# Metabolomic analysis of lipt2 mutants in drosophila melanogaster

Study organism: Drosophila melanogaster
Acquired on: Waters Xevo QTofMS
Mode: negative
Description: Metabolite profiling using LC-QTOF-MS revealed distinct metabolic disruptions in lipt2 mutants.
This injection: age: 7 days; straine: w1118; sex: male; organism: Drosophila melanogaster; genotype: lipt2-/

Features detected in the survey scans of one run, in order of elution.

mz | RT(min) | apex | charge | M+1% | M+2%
118.921 | 0.30 | 5.3e1 | - | - | -
158.992 | 0.31 | 3.3e1 | - | - | -
217.006 | 0.32 | 7.6e1 | - | - | -
217.003 | 0.49 | 7.2e1 | - | - | -
132.947 | 0.54 | 4.0e1 | - | - | -
116.973 | 0.56 | 4.2e1 | - | - | -
127.001 | 0.57 | 1.6e2 | 1 | 6 | -
418.975 | 0.57 | 1.2e2 | - | - | -
254.970 | 0.57 | 7.5e1 | - | - | -
630.901 | 0.57 | 4.9e1 | - | - | -
420.946 | 0.57 | 4.8e1 | - | - | -
598.953 | 0.57 | 4.8e1 | - | - | -
404.961 | 0.57 | 3.6e1 | - | - | -
141.016 | 0.58 | 1.4e3 | 1 | 6 | 1
156.990 | 0.58 | 1.1e3 | 1 | 6 | 9
336.969 | 0.58 | 1.8e2 | 1 | 13 | -
238.994 | 0.58 | 1.5e2 | - | - | -
320.997 | 0.58 | 1.4e2 | - | - | -
434.949 | 0.58 | 1.2e2 | - | - | -
352.945 | 0.58 | 1.0e2 | - | - | -
223.019 | 0.58 | 9.4e1 | - | - | -
450.926 | 0.58 | 7.0e1 | 1 | 12 | -
614.931 | 0.58 | 6.1e1 | - | - | -
712.905 | 0.58 | 4.1e1 | 1 | 19 | -
255.108 | 0.59 | 8.0e1 | - | - | -
516.953 | 0.59 | 7.2e1 | - | - | -
518.933 | 0.59 | 4.1e1 | - | - | -
369.062 | 0.59 | 3.1e1 | - | - | -
353.087 | 0.60 | 3.2e1 | - | - | -
173.104 | 0.63 | 2.6e2 | 1 | 9 | -
236.064 | 0.63 | 1.9e2 | - | - | -
131.082 | 0.63 | 4.3e1 | - | - | -
222.050 | 0.64 | 3.2e1 | - | - | -
331.114 | 0.65 | 7.3e1 | 1 | 21 | -
299.004 | 0.65 | 5.4e1 | - | - | -
283.028 | 0.65 | 4.5e1 | - | - | -
334.032 | 0.65 | 4.5e1 | - | - | -
154.062 | 0.66 | 1.1e3 | 1 | 9 | -
347.087 | 0.66 | 8.7e1 | - | - | -
181.110 | 0.66 | 5.2e1 | - | - | -
201.026 | 0.67 | 3.6e2 | 1 | 24 | 18
187.010 | 0.67 | 5.4e1 | - | - | -
152.084 | 0.71 | 4.0e2 | 1 | 9 | -
110.074 | 0.71 | 4.8e1 | - | - | -
168.075 | 0.71 | 3.6e1 | - | - | -
110.072 | 0.72 | 5.0e1 | - | - | -
74.025 | 0.73 | 4.8e1 | - | - | -
88.040 | 0.74 | 2.2e2 | - | - | -
127.052 | 0.75 | 4.9e1 | - | - | -
124.007 | 0.77 | 1.9e3 | 1 | 5 | 6
214.049 | 0.77 | 4.2e2 | - | - | -
381.111 | 0.77 | 5.1e1 | - | - | -
286.982 | 0.77 | 5.0e1 | - | - | -
316.112 | 0.77 | 3.0e1 | - | - | -
145.062 | 0.78 | 4.9e2 | - | - | -
304.071 | 0.78 | 2.7e2 | - | - | -
268.106 | 0.78 | 1.9e2 | - | - | -
284.100 | 0.78 | 1.0e2 | - | - | -
394.114 | 0.78 | 5.6e1 | - | - | -
285.110 | 0.78 | 5.4e1 | - | - | -
179.055 | 0.79 | 2.0e3 | 1 | 8 | -
101.025 | 0.79 | 4.3e2 | 1 | 7 | -
89.025 | 0.79 | 4.3e2 | 1 | 5 | -
71.015 | 0.79 | 3.6e2 | 1 | 6 | -
113.025 | 0.79 | 3.0e2 | - | - | -
143.035 | 0.79 | 2.1e2 | - | - | -
239.077 | 0.79 | 1.9e2 | - | - | -
325.124 | 0.79 | 1.9e2 | - | - | -
118.052 | 0.79 | 8.8e1 | - | - | -
359.121 | 0.79 | 8.3e1 | - | - | -
225.060 | 0.79 | 7.9e1 | - | - | -
298.116 | 0.79 | 6.6e1 | - | - | -
149.045 | 0.79 | 6.5e1 | - | - | -
215.033 | 0.80 | 6.6e2 | - | - | -
344.102 | 0.80 | 2.7e2 | - | - | -
119.036 | 0.80 | 2.3e2 | - | - | -
181.068 | 0.80 | 7.9e1 | - | - | -
164.038 | 0.81 | 3.1e2 | - | - | -
151.061 | 0.81 | 4.2e1 | - | - | -
157.037 | 0.82 | 3.1e2 | 1 | 6 | -
501.118 | 0.82 | 9.6e1 | - | - | -
376.101 | 0.84 | 1.9e3 | - | - | -
753.210 | 0.84 | 1.5e2 | - | - | -
466.123 | 0.84 | 1.4e2 | - | - | -
506.154 | 0.84 | 1.4e2 | - | - | -
556.162 | 0.84 | 5.0e1 | - | - | -
718.215 | 0.85 | 7.5e2 | 1 | 36 | -
341.108 | 0.85 | 6.4e2 | 1 | 14 | -
161.045 | 0.85 | 3.2e2 | - | - | -
683.224 | 0.85 | 1.9e2 | - | - | -
379.082 | 0.85 | 1.6e2 | 1 | 15 | -
401.129 | 0.85 | 1.4e2 | 1 | 19 | -
387.111 | 0.85 | 6.9e1 | - | - | -
114.056 | 0.86 | 1.2e3 | 1 | 6 | -
456.174 | 0.86 | 2.6e2 | - | - | -
559.165 | 0.87 | 6.8e1 | - | - | -
242.081 | 0.88 | 3.5e2 | - | - | -
168.044 | 0.88 | 2.7e2 | 1 | 5 | -
228.066 | 0.88 | 5.9e1 | - | - | -
503.162 | 0.89 | 3.4e2 | 1 | 19 | -
563.185 | 0.89 | 2.8e2 | - | - | -
644.181 | 0.89 | 2.6e2 | - | - | -
746.250 | 0.89 | 8.2e1 | - | - | -
827.248 | 0.89 | 6.0e1 | 1 | 41 | -
848.286 | 0.89 | 5.0e1 | - | - | -
140.012 | 0.91 | 5.0e2 | - | - | -
665.213 | 0.91 | 2.6e2 | 1 | 32 | 11
539.140 | 0.91 | 2.1e2 | 1 | 19 | 35
725.232 | 0.91 | 1.2e2 | - | - | -
806.227 | 0.91 | 1.0e2 | 1 | 37 | -
78.960 | 0.91 | 9.1e1 | - | - | -
701.187 | 0.91 | 6.7e1 | - | - | -
201.025 | 0.94 | 5.1e1 | - | - | -
218.036 | 0.96 | 4.8e1 | - | - | -
116.072 | 0.98 | 7.6e1 | - | - | -
215.115 | 1.12 | 1.1e2 | - | - | -
148.043 | 1.15 | 7.5e1 | - | - | -
141.017 | 1.19 | 1.5e2 | 1 | 7 | -
70.948 | 1.20 | 3.0e1 | - | - | -
156.991 | 1.22 | 2.6e2 | - | - | -
118.919 | 1.23 | 3.6e1 | - | - | -
118.924 | 1.28 | 3.2e1 | - | - | -
217.006 | 1.30 | 5.8e1 | - | - | -
127.001 | 1.49 | 4.1e1 | - | - | -
158.992 | 1.52 | 3.0e1 | - | - | -
142.976 | 1.54 | 7.1e1 | - | - | -
217.003 | 1.58 | 8.9e1 | - | - | -
180.065 | 1.70 | 9.0e1 | - | - | -
142.975 | 1.73 | 6.0e1 | - | - | -
142.977 | 1.80 | 6.6e1 | 1 | 6 | -
130.087 | 1.83 | 1.2e2 | - | - | -
146.045 | 1.94 | 1.8e3 | 1 | 7 | 1
128.035 | 1.94 | 2.4e2 | - | - | -
331.056 | 1.94 | 1.8e2 | - | - | -
102.056 | 1.94 | 7.1e1 | - | - | -
369.010 | 1.94 | 4.4e1 | - | - | -
70.948 | 1.98 | 3.0e1 | - | - | -
132.028 | 1.99 | 1.2e2 | 1 | 6 | -
333.059 | 2.01 | 9.1e1 | - | - | -
127.000 | 2.14 | 3.8e1 | - | - | -
217.005 | 2.29 | 6.4e1 | - | - | -
127.000 | 2.34 | 4.2e1 | - | - | -
118.920 | 2.38 | 7.3e1 | - | - | -
142.975 | 2.40 | 7.1e1 | - | - | -
217.001 | 2.41 | 6.5e1 | - | - | -
195.048 | 2.54 | 3.3e3 | - | - | -
196.056 | 2.55 | 3.3e2 | - | - | -
197.058 | 2.55 | 9.8e1 | - | - | -
314.903 | 2.55 | 3.3e1 | - | - | -
399.094 | 2.56 | 2.5e2 | - | - | -
195.296 | 2.56 | 2.0e2 | - | - | -
293.029 | 2.56 | 1.8e2 | 1 | 8 | -
129.020 | 2.56 | 1.0e2 | - | - | -
526.831 | 2.56 | 7.5e1 | - | - | -
196.953 | 2.56 | 4.2e1 | - | - | -
624.809 | 2.56 | 4.1e1 | - | - | -
96.969 | 2.57 | 1.9e3 | - | - | -
194.945 | 2.57 | 1.3e3 | - | - | -
176.935 | 2.57 | 9.5e2 | - | - | -
292.923 | 2.57 | 3.9e2 | - | - | -
78.960 | 2.57 | 2.6e2 | - | - | -
330.880 | 2.57 | 1.2e2 | - | - | -
428.857 | 2.57 | 9.1e1 | - | - | -
488.878 | 2.57 | 8.4e1 | - | - | -
193.034 | 2.60 | 1.5e2 | - | - | -
232.903 | 2.60 | 1.1e2 | - | - | -
390.900 | 2.60 | 7.2e1 | - | - | -
135.030 | 2.60 | 5.1e1 | - | - | -
214.892 | 2.60 | 3.4e1 | - | - | -
178.973 | 2.60 | 3.3e1 | - | - | -
134.897 | 2.62 | 3.1e1 | - | - | -
179.058 | 2.67 | 3.3e1 | - | - | -
170.904 | 2.69 | 3.7e1 | - | - | -
132.946 | 2.70 | 9.2e1 | - | - | -
89.025 | 2.70 | 4.0e1 | - | - | -
134.943 | 2.70 | 3.4e1 | - | - | -
70.948 | 2.71 | 7.6e1 | - | - | -
72.945 | 2.71 | 6.5e1 | - | - | -
226.998 | 2.71 | 5.1e1 | - | - | -
134.946 | 2.73 | 3.5e1 | - | - | -
200.098 | 2.75 | 4.9e1 | - | - | -
118.918 | 2.78 | 3.7e1 | - | - | -
134.045 | 2.88 | 4.1e1 | - | - | -
259.023 | 2.90 | 2.6e2 | - | - | -
183.015 | 2.91 | 7.6e2 | 1 | 9 | 3
96.021 | 2.91 | 3.8e1 | - | - | -
335.048 | 2.92 | 1.5e2 | - | - | -
226.996 | 2.92 | 1.1e2 | - | - | -
228.992 | 2.92 | 4.5e1 | - | - | -
427.051 | 2.92 | 3.6e1 | - | - | -
170.833 | 2.92 | 3.4e1 | - | - | -
363.080 | 2.92 | 3.3e1 | - | - | -
140.013 | 2.92 | 3.3e1 | - | - | -
167.021 | 2.94 | 9.8e2 | 1 | 9 | -
139.026 | 2.94 | 5.0e1 | - | - | -
172.829 | 2.94 | 3.9e1 | - | - | -
127.002 | 3.08 | 3.9e1 | - | - | -
142.975 | 3.11 | 5.7e1 | - | - | -
99.009 | 3.16 | 4.1e1 | - | - | -
226.997 | 3.18 | 1.6e2 | - | - | -
173.009 | 3.18 | 6.8e1 | - | - | -
226.998 | 3.19 | 1.7e2 | - | - | -
228.995 | 3.19 | 5.6e1 | - | - | -
208.984 | 3.19 | 4.0e1 | - | - | -
289.032 | 3.25 | 6.3e1 | - | - | -
96.969 | 3.27 | 3.2e1 | - | - | -
200.095 | 3.27 | 3.1e1 | - | - | -
259.023 | 3.29 | 1.5e2 | - | - | -
244.940 | 3.34 | 6.0e1 | - | - | -
217.048 | 3.34 | 3.9e1 | - | - | -
134.893 | 3.34 | 3.1e1 | - | - | -
171.005 | 3.36 | 2.5e3 | 1 | 4 | 2
343.020 | 3.36 | 4.3e2 | - | - | -
78.960 | 3.36 | 1.2e2 | - | - | -
268.981 | 3.37 | 3.9e1 | - | - | -
103.003 | 3.38 | 3.4e1 | - | - | -
236.078 | 3.39 | 7.7e1 | - | - | -
72.945 | 3.39 | 5.9e1 | - | - | -
119.036 | 3.41 | 3.9e1 | - | - | -
134.896 | 3.41 | 3.8e1 | - | - | -
302.052 | 3.41 | 3.5e1 | - | - | -
445.053 | 3.43 | 4.5e1 | - | - | -
217.000 | 3.46 | 5.6e1 | - | - | -
103.003 | 3.47 | 4.8e1 | - | - | -
193.035 | 3.48 | 1.6e2 | - | - | -
217.006 | 3.54 | 6.5e1 | - | - | -
127.001 | 3.55 | 4.2e1 | - | - | -
236.076 | 3.58 | 4.2e1 | - | - | -
89.025 | 3.62 | 9.1e2 | 1 | 5 | 1
187.041 | 3.64 | 1.6e2 | 1 | 6 | -
186.044 | 3.64 | 4.2e1 | - | - | -
217.003 | 3.68 | 6.9e1 | - | - | -
267.074 | 3.72 | 2.7e2 | 1 | 14 | -
303.051 | 3.73 | 4.7e1 | - | - | -
179.056 | 3.75 | 1.3e2 | 1 | 6 | -
190.054 | 3.75 | 3.3e1 | - | - | -
207.076 | 3.75 | 3.2e1 | - | - | -
146.051 | 3.78 | 3.8e1 | - | - | -
217.007 | 3.79 | 6.0e1 | - | - | -
119.036 | 3.82 | 3.3e1 | - | - | -
236.078 | 3.89 | 5.5e1 | - | - | -
229.011 | 3.97 | 6.1e1 | - | - | -
174.099 | 4.03 | 4.6e2 | - | - | -
164.073 | 4.03 | 5.9e1 | - | - | -
173.099 | 4.03 | 3.7e1 | - | - | -
217.051 | 4.06 | 4.0e1 | - | - | -
217.005 | 4.10 | 6.8e1 | - | - | -
108.903 | 4.12 | 3.8e1 | - | - | -
110.902 | 4.14 | 3.8e1 | - | - | -
200.099 | 4.23 | 3.8e1 | - | - | -
128.035 | 4.27 | 2.0e2 | - | - | -
147.066 | 4.29 | 3.3e2 | 1 | 9 | -
129.052 | 4.30 | 5.4e1 | - | - | -
70.948 | 4.35 | 7.1e1 | - | - | -
133.050 | 4.40 | 3.5e2 | 1 | 8 | -
132.948 | 4.44 | 3.6e1 | - | - | -
118.924 | 4.45 | 3.3e1 | - | - | -
217.003 | 4.55 | 7.9e1 | - | - | -
147.066 | 4.61 | 1.0e2 | - | - | -
147.064 | 4.62 | 1.1e2 | - | - | -
118.921 | 4.65 | 3.0e1 | - | - | -
127.001 | 4.72 | 5.1e1 | - | - | -
158.990 | 4.73 | 4.4e1 | - | - | -
118.926 | 4.77 | 3.2e1 | - | - | -
158.988 | 4.85 | 3.3e1 | - | - | -
142.972 | 4.94 | 6.9e1 | - | - | -
87.009 | 4.97 | 5.9e2 | - | - | -
145.050 | 5.08 | 1.7e2 | 1 | 10 | -
158.987 | 5.17 | 4.1e1 | - | - | -
147.065 | 5.28 | 6.4e2 | - | - | -
217.004 | 5.31 | 7.6e1 | - | - | -
158.993 | 5.31 | 4.3e1 | - | - | -
133.050 | 5.39 | 1.6e3 | 1 | 10 | 1
323.027 | 5.40 | 8.4e1 | - | - | -
326.110 | 5.42 | 2.4e2 | 1 | 17 | -
302.066 | 5.43 | 2.0e2 | - | - | -
266.088 | 5.43 | 1.4e2 | - | - | -
304.064 | 5.43 | 6.8e1 | - | - | -
312.098 | 5.43 | 6.8e1 | - | - | -
160.059 | 5.50 | 6.2e1 | - | - | -
158.989 | 5.57 | 4.5e1 | - | - | -
158.988 | 5.59 | 3.5e1 | - | - | -
127.001 | 5.60 | 6.4e1 | - | - | -
217.003 | 5.68 | 7.3e1 | - | - | -
132.947 | 5.77 | 3.0e1 | - | - | -
70.949 | 5.78 | 3.3e1 | - | - | -
158.991 | 5.83 | 3.9e1 | - | - | -
132.943 | 5.83 | 3.1e1 | - | - | -
190.019 | 5.88 | 3.2e1 | - | - | -
73.030 | 5.92 | 1.7e2 | - | - | -
117.018 | 5.94 | 1.6e3 | 1 | 5 | -
362.050 | 5.94 | 9.5e1 | - | - | -
99.009 | 5.94 | 4.9e1 | - | - | -
133.051 | 5.95 | 6.0e1 | - | - | -
119.031 | 5.95 | 3.6e1 | - | - | -
87.047 | 5.97 | 3.2e1 | - | - | -
347.040 | 6.01 | 1.4e2 | - | - | -
190.018 | 6.06 | 3.4e1 | - | - | -
234.061 | 6.12 | 1.5e2 | 1 | 14 | -
236.077 | 6.12 | 8.7e1 | - | - | -
158.988 | 6.15 | 3.5e1 | - | - | -
72.945 | 6.19 | 4.5e1 | - | - | -
112.041 | 6.20 | 5.2e1 | - | - | -
132.947 | 6.33 | 3.6e1 | - | - | -
662.104 | 6.39 | 3.7e2 | - | - | -
540.056 | 6.39 | 1.6e2 | - | - | -
698.081 | 6.40 | 5.8e1 | 1 | 33 | 67
112.040 | 6.40 | 4.4e1 | - | - | -
760.087 | 6.41 | 3.4e1 | 1 | 33 | -
220.084 | 6.45 | 4.6e2 | 1 | 14 | -
217.006 | 6.50 | 6.4e1 | - | - | -
117.020 | 6.51 | 1.1e2 | - | - | -
127.002 | 6.51 | 5.8e1 | - | - | -
73.031 | 6.52 | 5.5e1 | - | - | -
158.989 | 6.57 | 3.4e1 | - | - | -
137.024 | 6.59 | 7.1e1 | 1 | 17 | -
133.013 | 6.62 | 1.9e3 | 1 | 6 | 2
115.004 | 6.62 | 3.5e2 | 1 | 5 | -
192.066 | 6.62 | 4.8e1 | - | - | -
133.219 | 6.62 | 3.8e1 | - | - | -
197.810 | 6.68 | 4.7e1 | - | - | -
195.812 | 6.68 | 3.8e1 | - | - | -
113.025 | 6.75 | 6.3e1 | - | - | -
122.024 | 6.76 | 8.2e1 | - | - | -
113.023 | 6.76 | 6.7e1 | - | - | -
147.029 | 6.78 | 1.9e3 | 1 | 7 | 2
129.019 | 6.78 | 6.9e2 | 1 | 5 | -
158.992 | 6.79 | 4.1e1 | - | - | -
101.023 | 6.80 | 5.1e1 | - | - | -
217.003 | 6.86 | 6.7e1 | - | - | -
184.061 | 6.88 | 5.2e1 | - | - | -
197.809 | 6.88 | 4.4e1 | - | - | -
99.047 | 6.95 | 3.5e1 | - | - | -
693.122 | 6.96 | 5.2e2 | 1 | 27 | -
161.045 | 6.96 | 3.3e2 | 1 | 8 | -
444.034 | 6.96 | 1.2e2 | - | - | -
731.071 | 6.96 | 1.2e2 | - | - | -
99.044 | 6.96 | 3.9e1 | - | - | -
346.055 | 6.97 | 2.4e3 | 1 | 14 | 3
419.991 | 6.99 | 7.1e1 | - | - | -
430.019 | 6.99 | 4.2e1 | - | - | -
428.054 | 6.99 | 4.0e1 | - | - | -
158.993 | 7.04 | 3.6e1 | - | - | -
132.947 | 7.07 | 3.3e1 | - | - | -
142.975 | 7.08 | 9.9e1 | - | - | -
184.063 | 7.08 | 7.9e1 | - | - | -
217.007 | 7.08 | 7.0e1 | - | - | -
174.041 | 7.20 | 1.0e3 | 1 | 8 | -
114.020 | 7.20 | 4.7e1 | - | - | -
130.051 | 7.20 | 4.1e1 | - | - | -
174.040 | 7.22 | 8.9e2 | 1 | 9 | -
132.950 | 7.24 | 3.1e1 | - | - | -
217.002 | 7.29 | 6.5e1 | - | - | -
158.990 | 7.32 | 3.9e1 | - | - | -
132.946 | 7.34 | 3.0e1 | - | - | -
224.056 | 7.37 | 9.0e1 | - | - | -
188.055 | 7.38 | 2.2e2 | - | - | -
182.970 | 7.39 | 1.0e2 | - | - | -
366.945 | 7.39 | 4.2e1 | - | - | -
199.803 | 7.39 | 3.6e1 | - | - | -
145.013 | 7.41 | 2.7e3 | 1 | 7 | 1
101.024 | 7.41 | 1.3e3 | 1 | 5 | -
197.810 | 7.41 | 7.3e1 | - | - | -
199.808 | 7.41 | 3.7e1 | - | - | -
166.995 | 7.42 | 5.2e1 | - | - | -
117.020 | 7.43 | 8.3e1 | - | - | -
112.986 | 7.44 | 5.7e1 | - | - | -
218.103 | 7.49 | 8.5e2 | 1 | 9 | -
254.080 | 7.49 | 1.4e2 | 1 | 16 | -
217.005 | 7.50 | 6.2e1 | - | - | -
71.014 | 7.55 | 3.9e1 | - | - | -
115.003 | 7.56 | 4.7e2 | 1 | 7 | -
158.993 | 7.69 | 3.8e1 | - | - | -
534.124 | 7.71 | 6.3e1 | - | - | -
191.093 | 7.73 | 5.7e1 | - | - | -
246.061 | 7.73 | 3.2e1 | - | - | -
228.049 | 7.74 | 6.3e1 | - | - | -
72.944 | 7.74 | 3.7e1 | - | - | -
338.985 | 7.80 | 3.0e1 | - | - | -
124.008 | 7.84 | 4.5e1 | - | - | -
282.027 | 7.85 | 7.6e1 | - | - | -
96.960 | 7.87 | 3.3e2 | - | - | -
87.045 | 7.87 | 2.8e2 | 1 | 4 | -
131.034 | 7.87 | 2.4e2 | 1 | 7 | -
217.003 | 7.87 | 5.1e1 | - | - | -
688.054 | 7.91 | 1.7e2 | 1 | 22 | 7
194.044 | 7.91 | 1.1e2 | - | - | -
726.005 | 7.92 | 4.5e1 | - | - | -
197.807 | 7.93 | 4.7e1 | - | - | -
197.810 | 7.94 | 3.9e1 | - | - | -
158.990 | 7.95 | 3.8e1 | - | - | -
127.003 | 7.98 | 6.2e1 | - | - | -
217.000 | 7.99 | 4.9e1 | - | - | -
145.051 | 8.02 | 6.1e1 | - | - | -
217.007 | 8.05 | 5.7e1 | - | - | -
191.017 | 8.09 | 4.3e1 | - | - | -
190.050 | 8.14 | 3.3e1 | - | - | -
218.065 | 8.19 | 3.7e1 | - | - | -
217.003 | 8.25 | 6.4e1 | - | - | -
565.047 | 8.26 | 2.2e2 | 1 | 17 | -
